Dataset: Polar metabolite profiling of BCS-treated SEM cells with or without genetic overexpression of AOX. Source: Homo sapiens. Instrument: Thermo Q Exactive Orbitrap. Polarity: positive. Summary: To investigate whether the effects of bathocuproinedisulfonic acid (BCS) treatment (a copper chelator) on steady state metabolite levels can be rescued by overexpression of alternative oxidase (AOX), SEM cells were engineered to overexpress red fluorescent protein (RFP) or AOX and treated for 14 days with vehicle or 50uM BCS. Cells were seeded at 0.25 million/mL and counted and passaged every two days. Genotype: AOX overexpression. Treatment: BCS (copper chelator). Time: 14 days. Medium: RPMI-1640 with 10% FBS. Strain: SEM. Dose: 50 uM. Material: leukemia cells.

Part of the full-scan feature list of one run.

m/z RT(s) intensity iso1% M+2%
244.081 497 2.1e5 - -
178.034 497 1.9e5 - -
322.007 497 1.9e5 - -
721.049 497 1.8e5 - -
240.071 497 1.7e5 - -
161.164 497 1.6e5 - -
289.030 497 1.6e5 - -
255.118 497 1.4e5 - -
130.061 497 1.4e5 - -
138.055 497 1.3e5 - -
384.148 497 1.3e5 - -
128.045 497 1.3e5 - -
366.973 497 1.2e5 - -
127.050 497 1.2e5 - -
79.228 497 1.2e5 - -
270.118 497 1.1e5 - -
172.024 497 1.1e5 - -
206.102 497 1.0e5 - -
230.045 497 1.0e5 - -
85.028 497 1.0e5 - -
788.608 497 1.0e5 - -
268.102 497 1.0e5 - -
359.011 497 9.9e4 - -
554.050 497 9.8e4 - -
200.037 497 9.8e4 - -
158.081 497 9.6e4 - -
261.060 497 9.5e4 - -
658.061 497 9.4e4 - -
79.450 497 9.3e4 - -
132.029 497 9.2e4 - -
79.007 497 9.2e4 - -
150.076 497 8.9e4 - -
139.075 497 8.7e4 - -
119.034 497 8.4e4 - -
154.086 497 8.4e4 - -
346.988 497 8.3e4 - -
605.059 497 8.1e4 - -
142.050 497 8.0e4 - -
172.060 497 7.8e4 - -
301.052 497 7.7e4 - -
276.194 497 7.6e4 - -
163.071 497 7.4e4 - -
158.165 497 6.3e4 - -
400.241 497 5.9e4 - -
233.076 499 5.4e5 - -
132.065 499 5.0e5 - -
293.097 499 4.7e5 - -
274.103 499 4.4e5 - -
203.102 499 4.4e5 - -
391.051 499 4.3e5 - -
501.052 499 4.1e5 - -
182.081 499 3.7e5 - -
287.042 499 3.5e5 - -
129.018 499 3.5e5 - -
270.147 499 3.5e5 - -
227.102 499 3.1e5 - -
321.091 499 3.0e5 - -
194.084 499 2.9e5 - -
707.068 499 2.8e5 - -
265.102 499 2.7e5 - -
233.026 499 2.5e5 - -
810.126 499 2.5e5 29 -
294.081 499 2.4e5 - -
217.081 499 2.3e5 - -
389.054 499 2.3e5 - -
194.117 499 2.3e5 - -
277.102 499 2.3e5 - -
201.087 499 2.2e5 - -
245.112 499 2.1e5 - -
235.092 499 2.1e5 - -
176.055 499 2.1e5 - -
182.027 499 2.1e5 - -
262.091 499 2.0e5 - -
278.086 499 2.0e5 - -
132.102 499 2.0e5 - -
70.065 499 2.0e5 - -
164.055 499 2.0e5 - -
503.049 499 2.0e5 - -
162.076 499 1.8e5 - -
382.076 499 1.8e5 - -
344.039 499 1.7e5 - -
229.081 499 1.6e5 - -
276.070 499 1.6e5 - -
136.075 499 1.6e5 - -
140.034 499 1.6e5 - -
239.065 499 1.6e5 - -
552.059 499 1.6e5 - -
221.112 499 1.6e5 - -
213.087 499 1.6e5 - -
296.096 499 1.6e5 - -
289.040 499 1.5e5 - -
139.119 499 1.4e5 - -
166.090 499 1.4e5 - -
207.061 499 1.4e5 - -
125.071 499 1.3e5 - -
184.073 499 1.3e5 - -
234.096 499 1.3e5 - -
193.047 499 1.3e5 - -
143.081 499 1.3e5 - -
194.102 499 1.2e5 - -
364.066 499 1.2e5 - -
118.050 499 1.2e5 - -
129.066 499 1.2e5 - -
303.081 499 1.2e5 - -
117.113 499 1.2e5 - -
147.076 499 1.2e5 - -
189.050 499 1.2e5 - -
112.039 499 1.2e5 - -
260.076 499 1.2e5 - -
213.094 499 1.1e5 - -
220.081 499 1.1e5 - -
660.059 499 1.1e5 - -
129.138 499 1.1e5 - -
295.112 499 1.1e5 - -
206.066 499 1.1e5 - -
289.054 499 1.0e5 - -
266.087 499 1.0e5 - -
197.044 499 9.9e4 - -
304.065 499 9.9e4 - -
322.075 499 9.8e4 - -
248.076 499 9.5e4 - -
383.091 499 9.4e4 - -
216.086 499 9.1e4 - -
305.057 499 9.1e4 - -
313.174 499 8.4e4 - -
264.079 499 8.4e4 - -
152.016 499 8.4e4 - -
180.050 499 7.9e4 - -
315.079 499 7.6e4 - -
143.045 499 7.4e4 - -
452.042 499 7.3e4 - -
167.106 499 6.9e4 - -
142.086 499 6.9e4 - -
187.071 499 6.5e4 - -
169.086 499 6.3e4 - -
228.098 499 6.2e4 - -
274.066 499 6.1e4 - -
219.056 499 6.0e4 - -
131.045 499 5.8e4 - -
90.055 500 3.2e5 - -
230.005 500 2.8e5 - -
246.000 500 2.6e5 - -
259.092 500 1.9e5 - -
399.086 500 1.7e5 - -
406.129 500 1.6e5 - -
159.185 500 1.5e5 - -
189.984 500 1.4e5 - -
168.069 500 1.2e5 - -
190.071 500 1.1e5 - -
174.076 500 1.1e5 - -
414.043 500 1.0e5 - -
208.081 500 9.0e4 - -
415.027 502 1.3e5 - -
447.344 502 7.9e4 - -
409.075 503 1.9e5 - -
437.008 503 7.5e4 - -
231.144 503 5.7e4 - -
312.113 503 4.1e4 - -
154.049 503 3.8e4 - -
327.076 503 3.8e4 - -
319.075 505 3.6e5 14 -
236.013 505 2.4e5 - -
134.081 506 1.6e5 - -
229.042 506 4.4e4 - -
472.237 506 4.4e4 - -
258.109 508 5.3e5 8 -
192.086 508 1.6e5 - -
302.097 508 1.4e5 - -
146.081 508 1.1e5 - -
361.206 508 5.5e4 - -
261.120 508 4.4e4 - -
210.100 508 3.5e4 - -
164.067 509 9.4e4 - -
291.068 509 7.2e4 - -
236.149 509 5.3e4 - -
688.106 509 5.0e4 - -
347.056 509 4.9e4 - -
236.112 509 4.8e4 - -
270.021 509 3.7e4 - -
413.991 509 3.6e4 - -
666.128 511 2.5e5 24 -
314.083 511 2.0e5 - -
123.988 511 1.5e5 - -
322.105 511 9.8e4 - -
189.123 511 3.6e4 - -
141.999 512 5.7e5 - -
247.139 512 3.3e5 9 -
143.995 512 4.9e4 - -
565.995 512 3.7e4 - -
581.990 512 3.6e4 - -
219.097 514 3.2e5 - -
185.963 514 1.4e5 - -
563.107 514 8.2e4 - -
431.382 514 4.7e4 - -
293.084 514 4.6e4 - -
400.252 514 3.6e4 - -
156.076 515 5.8e5 - -
191.102 515 9.5e4 - -
225.048 517 1.6e5 - -
185.055 517 1.4e5 - -
